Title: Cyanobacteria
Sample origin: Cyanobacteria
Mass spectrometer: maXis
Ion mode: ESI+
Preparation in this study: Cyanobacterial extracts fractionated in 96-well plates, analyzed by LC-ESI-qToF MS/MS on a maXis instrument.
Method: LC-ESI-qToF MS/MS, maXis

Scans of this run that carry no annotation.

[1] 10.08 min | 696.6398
124.0837 39, 159.0768 34, 177.1720 41, 187.0923 34, 224.2303 36, 226.9590 37, 252.2605 40, 257.1577 37, 264.2688 109, 265.2799 48, 270.2813 65, 282.2784 249, 294.9361 34, 300.2905 101, 301.2912 34, 308.1597 34, 310.2734 35, 362.9210 47, 406.7188 37, 414.1614 33, 439.3986 56, 440.3953 37, 468.4012 34, 469.4073 34, 558.4912 34, 560.8610 51, 664.9330 35, 678.6402 229, 679.5610 35, 679.6376 77, 680.6376 62, 688.8790 34, 693.4714 55, 694.4522 48, 694.6943 34, 696.6500 1000

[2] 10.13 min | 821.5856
56.9058 114, 164.0802 119, 214.9907 89, 226.9567 72, 242.9223 89, 284.2940 116, 317.9158 109, 329.2368 104, 331.2636 94, 363.9319 97, 405.1706 89, 410.8667 119, 430.9131 102, 439.8144 97, 481.1466 104, 532.7394 92, 566.8932 188, 584.6216 161, 612.6483 119, 624.4475 102, 652.4087 97, 674.3821 106, 686.4774 136, 686.6210 89, 692.8116 87, 701.6924 109, 703.5334 109, 716.0619 102, 800.7753 104, 804.6319 92, 817.6396 89, 818.5104 124, 818.6414 136, 821.5955 1000

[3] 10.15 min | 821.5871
111.1158 233, 119.0850 185, 133.0956 211, 158.9612 177, 214.9660 155, 226.9509 190, 268.9279 155, 308.1909 177, 322.3383 177, 346.8921 190, 347.1145 194, 352.8965 177, 354.2699 198, 362.9236 332, 479.7204 159, 494.5522 233, 495.5691 216, 509.5889 181, 537.2828 181, 549.4879 224, 584.6099 233, 585.6328 168, 612.6365 289, 618.9151 151, 673.6435 168, 684.6174 151, 688.6246 147, 703.2750 155, 720.6866 151, 796.7709 203, 819.0101 250, 821.5908 1000

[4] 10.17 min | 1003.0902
135.0034 100, 145.0672 98, 171.1160 98, 226.9517 200, 238.9499 86, 294.9450 102, 305.2075 80, 324.8872 102, 337.1008 95, 352.9190 100, 362.9268 91, 368.9215 80, 402.7987 82, 466.5353 80, 494.5642 1000, 495.5660 771, 496.5824 223, 565.2693 116, 565.7852 116, 626.6577 91, 628.4724 93, 638.6628 146, 639.6429 98, 651.3571 84, 685.5342 95, 702.8524 77, 718.6312 82, 796.7821 82, 797.2822 93, 877.7097 95, 896.5707 89, 999.8465 57

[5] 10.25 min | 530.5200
120.9842 443, 155.0613 523, 158.9664 443, 162.9022 523, 210.1167 772, 219.1368 568, 226.9520 1000, 255.1383 454, 255.1796 545, 255.8858 443, 257.9433 580, 262.8793 432, 279.7125 443, 283.1814 500, 291.1434 511, 333.1720 545, 369.1555 432, 369.8632 477, 376.3017 523, 395.7306 693, 396.9095 500, 413.2749 580, 420.4341 477, 468.2050 443, 497.8027 511, 511.0729 454, 521.3639 466, 527.3199 432, 527.8364 477, 528.2938 557, 528.5260 829

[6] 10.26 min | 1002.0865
95.0854 79, 163.1080 76, 173.1501 55, 185.0671 70, 226.9557 149, 242.8823 64, 243.1708 73, 244.0063 57, 245.0208 78, 289.9290 55, 289.9974 63, 294.9555 57, 307.1892 61, 308.3414 66, 313.1827 63, 332.2645 57, 332.9977 67, 362.9302 67, 365.6727 76, 376.8307 60, 390.9964 63, 430.9329 64, 456.8425 102, 492.3165 64, 494.5645 1000, 495.5693 295, 496.5723 121, 508.5746 57, 528.4493 58, 635.3566 78, 639.6643 64, 642.4189 66, 718.6326 67, 718.8719 66, 727.3487 61, 999.6555 58

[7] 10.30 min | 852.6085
136.0508 29, 146.0710 29, 158.9657 40, 214.9683 55, 216.9662 46, 226.9552 56, 226.9893 31, 242.9971 31, 245.0053 30, 310.8887 29, 388.8547 48, 420.8546 31, 421.2343 33, 442.8837 31, 444.8669 30, 447.9068 29, 480.0696 38, 494.5785 59, 498.9001 36, 561.8872 36, 578.8465 34, 580.8433 49, 598.7345 33, 610.6268 61, 611.6205 38, 612.6558 31, 638.6624 31, 718.6300 255, 718.8358 41, 719.6361 118, 720.6262 44, 731.5897 29, 758.7950 35, 849.6044 29, 850.6010 65, 852.6196 1000

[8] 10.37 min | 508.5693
149.1369 539, 223.1649 474, 226.9488 1000, 243.2953 500, 255.0973 579, 256.2644 500, 257.2664 500, 265.0686 500, 283.9726 474, 284.2930 908, 285.3002 684, 301.1747 500, 306.9002 671, 326.8962 526, 334.8200 671, 340.3633 487, 342.0211 526, 360.1457 632, 371.1641 382, 374.1780 605, 392.9867 618, 397.2312 513, 439.1470 474, 440.1786 711, 444.8546 553, 464.5654 553, 475.3161 605, 503.8112 487, 506.3286 487, 506.4887 526, 506.5664 500

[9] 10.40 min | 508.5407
103.0590 74, 139.0971 57, 158.9767 45, 194.9143 49, 226.9505 34, 256.2606 152, 256.2924 40, 257.2730 45, 270.3142 53, 284.2990 46, 286.2881 56, 288.9240 49, 298.3048 51, 306.8958 60, 307.8145 67, 313.3206 44, 326.3425 44, 346.7819 43, 351.8067 49, 354.3795 44, 371.1624 56, 382.3294 50, 387.9338 53, 442.8761 44, 443.2614 45, 505.3362 46, 505.7207 45, 506.3430 58, 506.5645 51, 508.5471 1000

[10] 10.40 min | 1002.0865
158.9648 52, 184.9591 52, 201.1058 64, 226.9497 104, 252.8837 71, 259.1245 46, 270.3076 58, 290.8214 52, 301.1472 60, 348.9124 65, 356.8790 53, 362.9196 83, 368.9088 81, 368.9382 57, 399.3006 45, 442.8719 58, 482.2794 48, 492.5457 51, 494.5660 1000, 495.5703 365, 496.5732 121, 590.3215 48, 599.1057 46, 613.8722 53, 636.6476 46, 638.6689 48, 645.6019 48, 661.7870 53, 714.5046 74, 718.6300 68, 764.8165 46, 842.8260 61, 933.2849 47, 959.7463 47, 999.5886 53, 999.7664 53

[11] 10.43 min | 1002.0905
107.0858 55, 139.0762 59, 158.9706 74, 179.0982 62, 184.9702 66, 201.1427 55, 226.9483 223, 250.9603 59, 252.8681 60, 331.1998 60, 337.2063 63, 362.9194 166, 368.9171 71, 369.9332 96, 430.9305 66, 457.8350 57, 472.9422 60, 494.5660 1000, 495.5681 848, 496.5809 128, 522.1609 59, 549.5040 79, 632.9830 55, 634.8641 77, 687.5601 57, 758.7752 55, 777.3339 57, 867.9122 59, 872.8440 76, 896.8304 55, 958.8906 63, 967.7975 72, 972.8250 69, 998.5351 82, 998.6758 57, 998.7615 92

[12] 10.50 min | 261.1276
107.0832 69, 150.1102 111, 178.9828 64, 180.9879 59, 191.9796 64, 227.8681 63, 259.0785 55, 259.1126 64, 259.1780 69, 259.2821 93, 261.1304 1000

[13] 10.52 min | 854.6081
136.0466 70, 200.1440 34, 226.9491 72, 243.0088 34, 244.9991 45, 252.2345 32, 260.2044 35, 263.1242 39, 291.8600 36, 313.0168 36, 365.2614 33, 376.3553 34, 416.2777 37, 447.8220 35, 467.5588 33, 494.5684 67, 539.4020 33, 573.1698 43, 583.8689 41, 610.6219 108, 611.6333 52, 638.6485 96, 639.6605 37, 640.6522 60, 718.6321 347, 719.6319 146, 719.8639 34, 720.6532 78, 785.5418 35, 812.4410 33, 850.5958 54, 851.5727 50, 851.8605 54, 852.6205 1000, 852.7325 66, 854.6208 798

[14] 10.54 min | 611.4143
117.0675 45, 126.0243 41, 152.0527 41, 173.1553 44, 177.1137 41, 207.1044 41, 273.1382 38, 277.1424 35, 288.2035 39, 295.9339 55, 345.2006 53, 354.0830 39, 369.0790 38, 402.3439 35, 404.9388 41, 406.9516 36, 428.2148 37, 446.8924 48, 447.8268 65, 472.9164 64, 476.8962 35, 478.7537 35, 508.5702 36, 536.5870 41, 544.7172 37, 564.7165 35, 569.4888 35, 577.3758 42, 577.8876 53, 589.0495 57, 591.3412 47, 597.4545 35, 608.9394 51, 609.4366 42, 609.5397 37, 611.4210 1000

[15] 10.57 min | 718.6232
173.1478 16, 214.1547 16, 220.9350 16, 226.9513 16, 238.9045 17, 292.2588 18, 320.8688 20, 374.8985 16, 379.9206 19, 388.8537 17, 390.1083 16, 443.9657 19, 444.8635 29, 447.9051 22, 449.3365 16, 459.2920 16, 494.2357 17, 515.8874 19, 519.2224 19, 524.8445 16, 582.4246 19, 582.8603 25, 583.8879 18, 586.8068 16, 596.3713 19, 604.7255 19, 611.4241 17, 613.5518 18, 631.8813 17, 648.8168 17, 687.4706 16, 707.1666 16, 715.4764 17, 715.5440 19, 716.9591 17, 718.6337 1000

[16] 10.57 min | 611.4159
133.9814 38, 159.1374 32, 200.9521 64, 214.1547 43, 215.1607 49, 226.9498 41, 244.1747 51, 283.3126 32, 294.9390 39, 301.0816 34, 301.2163 37, 302.7241 35, 313.2150 33, 335.1990 36, 336.9320 41, 357.2383 56, 360.8676 36, 389.2441 31, 410.0374 30, 444.8761 37, 473.8250 31, 516.5231 37, 520.5700 30, 526.4348 43, 576.3826 37, 577.3481 34, 608.6688 62, 609.3721 36, 611.4250 1000

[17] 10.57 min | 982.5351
76.9520 78, 198.9358 84, 216.9773 73, 273.2341 94, 289.9928 75, 291.9924 91, 292.3235 71, 292.9873 70, 368.9144 153, 369.9290 84, 370.9122 109, 439.1732 96, 442.9180 71, 445.9387 78, 499.9106 77, 611.3798 71, 612.6450 344, 613.6475 289, 620.5765 78, 622.5710 80, 623.4304 71, 679.4169 98, 712.3041 89, 718.4946 71, 718.6266 105, 824.5193 73, 824.5708 73, 847.0839 77, 869.4656 112, 903.8339 80, 910.6313 71, 912.8668 77, 918.7326 77, 938.5889 71, 980.5544 193, 982.5435 1000

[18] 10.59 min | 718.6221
141.1512 19, 153.0533 16, 207.9589 18, 210.2583 16, 289.0895 18, 306.8966 19, 310.8313 17, 320.8542 16, 326.2596 17, 340.2812 21, 380.7392 18, 416.8797 17, 435.2862 19, 448.9481 17, 457.0253 16, 495.5767 18, 495.8027 17, 500.8271 17, 515.8970 20, 518.8500 16, 566.8836 19, 601.0405 16, 616.6755 17, 636.3960 18, 646.8205 16, 651.7495 21, 666.9518 20, 671.0027 19, 678.1408 16, 686.4742 22, 715.0467 20, 715.4185 22, 715.6458 20, 716.7878 41, 717.1129 17, 718.6323 1000

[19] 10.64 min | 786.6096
109.1018 59, 122.0966 46, 200.9645 68, 209.1602 48, 226.9522 64, 260.0637 45, 275.2705 46, 277.1392 53, 278.1738 50, 284.8249 67, 325.2789 65, 331.1230 46, 352.2668 51, 359.1718 45, 362.2787 48, 366.2516 44, 385.1788 54, 443.8855 59, 491.1562 44, 498.9152 57, 531.4642 45, 535.1915 45, 650.8707 53, 653.8747 48, 673.7117 46, 717.6376 55, 718.6298 1000, 719.6321 481, 720.6399 220, 725.2576 47, 740.6104 87, 741.6166 45, 748.4155 44, 782.5231 51, 784.0325 50, 784.7206 81

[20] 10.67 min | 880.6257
146.0735 141, 202.1739 97, 203.1286 92, 214.9805 143, 216.9682 150, 226.9496 189, 226.9895 148, 227.9560 95, 306.8967 106, 320.8670 127, 362.9425 97, 396.3273 92, 404.9271 109, 430.9063 194, 447.1831 95, 468.4553 97, 472.9067 99, 494.5626 203, 495.5941 109, 500.4353 95, 507.1310 104, 560.3557 99, 560.5111 109, 593.2936 106, 636.6370 95, 636.6772 104, 640.1216 95, 679.4786 102, 718.6218 127, 744.8810 99, 789.6654 106, 815.5148 120, 876.6266 187, 877.6150 125, 877.6678 97, 878.6354 1000

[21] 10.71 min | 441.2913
90.0633 31, 134.0894 29, 145.0889 35, 170.9938 27, 174.1519 29, 180.0123 27, 183.0287 29, 212.0133 36, 226.9473 60, 238.9071 29, 240.9014 33, 254.8014 29, 321.9349 30, 329.2315 29, 329.7300 31, 334.7504 29, 338.1269 26, 348.7593 29, 364.8246 36, 366.7962 28, 367.7955 25, 371.1617 107, 376.7897 86, 377.2885 57, 377.7699 36, 377.7903 44, 379.2890 28, 400.2509 27, 401.1791 28, 421.2343 27, 423.8231 32, 438.5027 47, 439.1582 37, 439.2284 34, 439.2835 43, 441.2972 1000

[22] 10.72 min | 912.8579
76.1040 90, 162.0144 92, 200.9559 125, 221.9563 86, 226.9473 84, 233.1166 75, 259.0343 82, 292.9220 96, 306.8824 73, 319.1878 92, 333.2265 97, 352.3549 71, 362.9225 148, 466.5228 75, 494.5633 1000, 495.5663 545, 496.5670 97, 497.3676 75, 516.2779 71, 523.6011 79, 527.3245 82, 528.0468 88, 571.2330 77, 585.3554 79, 644.1047 75, 694.5997 88, 718.6198 90, 719.6332 99, 772.8438 81, 777.7922 73, 785.4869 96, 841.7733 81, 848.8553 75, 849.6905 73, 909.5432 86, 909.6400 189

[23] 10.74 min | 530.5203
149.1027 84, 158.9588 92, 184.8884 90, 198.1166 80, 226.9534 167, 228.9544 96, 263.1245 78, 292.2242 84, 302.6785 118, 334.8086 82, 353.9931 90, 365.0603 78, 414.2950 71, 460.8064 78, 464.4876 90, 467.8133 82, 489.7940 71, 519.3891 94, 523.2605 73, 527.4157 82, 528.3174 65, 528.5510 202, 530.5245 1000

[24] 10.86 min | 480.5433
93.0701 28, 147.0804 40, 226.9462 42, 232.0755 23, 235.1354 25, 242.3026 27, 262.0055 42, 268.3051 26, 274.2937 23, 344.6830 24, 391.9413 22, 423.8317 34, 433.1830 29, 439.2848 21, 441.2948 88, 442.3022 44, 444.0960 21, 446.4547 23, 465.2126 22, 477.2784 21, 477.3173 19, 477.7263 23, 478.3321 29, 480.5498 1000

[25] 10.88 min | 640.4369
167.1359 19, 226.9494 21, 272.1824 23, 273.1500 34, 281.2193 20, 315.8796 22, 330.7395 19, 385.2727 30, 452.3533 19, 472.9117 24, 476.0410 21, 507.1460 29, 510.8577 31, 531.4278 22, 573.3952 22, 585.9100 23, 598.7158 25, 606.3853 24, 606.4244 25, 608.8036 22, 619.9020 25, 620.9232 22, 629.4370 23, 638.3893 27, 638.4823 20, 638.6121 46, 638.6733 30, 640.4443 1000

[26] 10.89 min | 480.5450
68.8911 52, 157.9870 51, 165.0558 48, 228.2686 55, 243.1199 30, 254.1444 70, 270.3108 42, 283.2822 42, 284.8520 43, 321.9532 43, 344.1333 43, 361.0678 56, 411.1329 41, 438.5143 69, 441.3021 62, 477.3068 39, 478.7325 52, 480.5495 1000

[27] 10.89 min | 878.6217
154.8311 116, 164.1086 118, 188.1092 85, 208.1283 87, 226.9326 108, 226.9528 243, 243.0005 180, 244.9993 102, 254.1256 80, 283.8922 112, 290.9774 91, 320.8971 80, 340.2127 80, 344.3253 87, 350.2926 85, 379.9553 80, 385.2259 89, 421.8232 78, 431.2790 91, 494.5549 91, 507.3687 106, 634.6202 129, 636.6418 222, 637.6599 82, 664.6721 78, 673.1027 87, 720.6454 110, 745.5603 82, 760.8256 102, 815.5431 85, 874.9310 93, 875.2877 87, 875.5661 87, 876.5714 120, 876.6192 220, 878.6332 1000

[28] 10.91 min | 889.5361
162.1007 28, 226.9630 29, 242.2811 25, 287.2010 25, 294.9455 27, 346.3517 24, 357.2433 25, 375.2603 27, 430.9107 25, 434.9373 27, 494.5628 27, 495.5636 35, 496.5694 33, 522.5959 30, 524.3859 26, 551.2296 241, 552.2284 133, 553.2426 37, 554.2292 27, 579.2239 46, 591.2688 25, 610.2430 363, 611.2487 641, 611.3691 28, 612.2516 173, 613.2570 76, 641.3907 27, 700.4501 28, 718.6351 53, 719.6352 28, 823.5967 27, 846.7988 27, 885.6543 35, 887.5750 47, 887.6887 28, 889.5494 1000

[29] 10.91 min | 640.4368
185.1268 41, 226.9485 60, 232.1456 35, 243.1710 31, 248.1742 32, 264.2685 32, 265.9634 37, 274.1551 43, 283.2799 31, 288.2036 33, 288.9270 31, 290.2342 34, 294.1155 33, 341.2335 32, 356.8560 32, 359.2170 39, 360.1757 35, 362.9267 29, 389.2278 34, 401.1833 30, 432.9293 42, 440.1407 31, 454.2936 40, 463.8319 40, 497.2881 32, 550.7443 31, 580.4453 39, 597.4597 37, 631.1103 31, 631.2103 34, 632.4359 37, 637.9702 61, 638.5135 39, 640.4446 1000

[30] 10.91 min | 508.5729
107.9647 541, 109.0634 482, 175.0934 541, 184.8913 482, 211.7556 435, 226.9474 577, 237.0529 423, 256.2599 459, 270.3171 471, 284.3045 577, 285.3054 565, 306.8974 847, 327.1911 541, 353.6526 471, 361.7978 529, 371.1695 1000, 382.4106 471, 395.2344 600, 410.8835 482, 433.0882 541, 435.3732 447, 439.1532 482, 441.2905 612, 460.9733 447, 463.3691 423, 491.0195 518, 492.4581 482, 494.5847 506, 501.5531 506, 505.3378 471, 506.5644 459

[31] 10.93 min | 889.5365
189.1504 23, 226.9511 33, 253.7480 23, 362.9300 34, 387.2711 22, 399.2126 23, 463.4419 23, 494.5689 73, 495.5684 32, 534.2466 28, 551.2292 483, 552.2312 176, 553.2375 44, 583.2629 39, 584.2488 22, 591.2590 22, 596.5016 23, 609.2698 27, 610.2437 181, 611.2488 663, 611.3807 24, 612.2501 460, 613.2554 77, 613.3201 28, 686.8644 25, 718.6276 96, 719.6178 32, 759.4477 23, 794.5265 26, 821.6177 27, 845.5509 22, 858.7238 23, 885.7776 35, 886.5762 22, 887.5653 37, 889.5480 1000

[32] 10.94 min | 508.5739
133.0797 47, 133.9789 46, 172.8596 37, 180.1700 39, 219.1045 39, 226.9577 29, 249.1658 56, 256.2610 92, 257.2663 40, 270.3073 43, 271.3212 44, 288.9236 45, 292.9153 36, 298.9543 42, 306.9001 34, 318.7898 43, 325.3254 34, 371.1797 53, 373.2275 37, 382.1849 35, 394.2221 34, 431.1768 48, 441.2931 59, 442.2977 34, 453.7855 39, 474.3183 36, 480.8680 40, 482.1913 45, 484.3481 34, 499.7986 38, 506.5663 165, 508.5801 1000

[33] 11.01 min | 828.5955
146.0695 20, 214.9727 44, 216.9681 40, 226.9512 33, 227.9553 21, 244.9987 24, 430.9089 20, 584.6125 93, 585.6121 52, 612.6422 75, 613.6502 33, 692.8346 20, 825.6014 21, 826.6045 980, 826.7339 32, 828.6051 1000

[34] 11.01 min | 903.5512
158.9636 61, 226.9509 165, 265.9660 50, 362.9248 78, 430.9209 63, 487.2444 121, 491.2079 56, 494.2605 96, 515.2417 443, 516.2486 131, 518.3319 72, 520.2457 63, 533.2508 52, 547.2668 71, 565.2468 63, 575.2639 654, 576.2657 298, 577.2775 154, 578.2733 60, 593.2474 89, 607.2468 59, 625.2855 153, 634.8705 91, 635.2932 54, 660.2927 71, 661.3000 524, 662.3032 322, 663.3094 64, 869.5565 67, 871.5225 60, 885.5475 64, 886.5375 91, 886.5891 51, 900.6093 52, 901.7859 60, 903.5634 1000

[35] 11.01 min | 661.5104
135.1490 96, 165.0860 80, 178.8124 120, 184.8884 110, 208.1420 86, 213.0806 78, 220.1480 108, 222.1190 90, 226.9678 104, 235.1290 78, 243.1952 108, 252.8761 151, 254.8677 92, 255.8726 84, 256.1720 90, 261.1767 90, 262.2403 78, 271.0892 86, 276.2017 86, 288.9263 86, 304.2762 88, 334.2511 183, 336.2698 96, 357.1446 78, 362.9242 98, 371.1687 124, 439.2049 82, 489.4325 78, 524.8229 86, 553.2444 92, 597.5555 90, 620.4601 80, 628.3969 90, 628.9058 88, 637.5142 106, 661.5132 1000

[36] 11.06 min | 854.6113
136.0519 26, 164.0822 17, 214.9705 29, 216.9686 55, 226.9529 30, 242.9217 16, 243.0066 15, 308.1528 15, 358.2332 15, 359.2543 16, 362.9225 20, 430.9372 16, 494.5655 25, 495.5587 22, 524.6227 16, 583.8737 17, 610.6244 58, 611.6345 42, 612.6326 32, 638.6549 66, 639.6605 28, 716.1057 16, 717.5976 16, 718.6343 180, 719.6342 107, 720.6387 37, 721.6335 18, 745.0870 16, 850.6112 50, 851.5986 40, 851.8090 18, 852.6232 758, 852.7603 29, 852.8232 16, 852.8707 17, 854.6216 1000

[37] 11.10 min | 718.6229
108.9511 65, 158.9664 71, 215.1631 51, 226.8963 53, 226.9494 171, 227.9497 61, 230.1635 52, 261.1430 71, 277.2881 61, 291.8875 51, 300.2528 52, 301.1895 57, 306.8998 60, 308.8902 66, 315.0980 71, 323.1480 57, 362.9236 93, 422.8819 56, 430.9072 80, 444.9969 61, 447.0900 51, 494.5669 71, 508.6014 57, 514.8913 55, 524.6134 52, 534.0775 60, 558.5616 61, 646.6094 52, 646.8452 60, 652.7399 51, 670.7186 57, 715.3420 55, 716.5892 52, 716.6595 147, 716.7936 122, 718.6315 1000

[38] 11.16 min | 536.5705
149.0079 69, 158.9613 48, 186.8527 55, 197.9793 51, 215.7941 47, 217.0706 43, 235.1354 62, 263.1212 43, 270.3123 80, 273.3223 62, 284.2968 192, 294.7914 53, 295.2153 68, 336.9284 43, 346.3180 54, 352.8930 43, 398.8982 48, 412.7894 46, 412.8824 43, 417.2328 68, 429.7727 59, 441.2976 49, 453.8013 51, 466.3250 53, 469.3812 54, 469.7995 46, 476.2269 55, 505.3214 51, 523.7521 49, 533.5807 86, 533.8254 53, 534.2659 49, 534.3441 55, 534.4346 65, 534.5771 92, 536.5755 1000

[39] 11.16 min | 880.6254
174.9406 68, 200.9502 183, 224.0127 70, 226.9501 127, 245.0052 82, 265.9606 104, 266.2553 73, 319.1735 71, 344.3210 70, 352.8070 75, 399.1328 68, 430.9096 153, 465.7665 71, 488.8826 70, 494.5683 118, 495.5495 75, 524.5905 82, 553.3997 68, 572.3416 75, 607.1833 78, 607.4874 70, 634.6210 73, 636.6460 94, 638.6714 73, 664.6719 191, 665.6770 108, 718.6183 115, 744.8366 70, 745.4341 75, 809.5241 71, 862.5589 75, 876.6216 235, 877.6190 190, 877.7114 117, 878.6317 871, 880.6360 1000

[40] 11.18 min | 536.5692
153.0479 41, 226.9978 32, 252.2849 40, 254.2486 37, 254.2951 45, 256.2642 58, 282.3208 37, 283.3081 39, 284.2946 137, 285.2932 40, 296.3306 40, 298.0700 31, 299.2669 43, 318.7891 35, 330.9412 34, 332.9934 37, 336.9435 92, 340.3589 34, 371.1458 31, 383.0793 35, 409.2303 38, 443.4190 34, 447.7796 43, 453.7816 34, 469.7917 33, 485.4557 34, 494.5401 37, 495.5310 33, 503.8141 41, 533.3240 46, 533.4688 50, 533.5676 34, 534.3453 47, 534.5693 70, 534.8494 40, 536.5757 1000
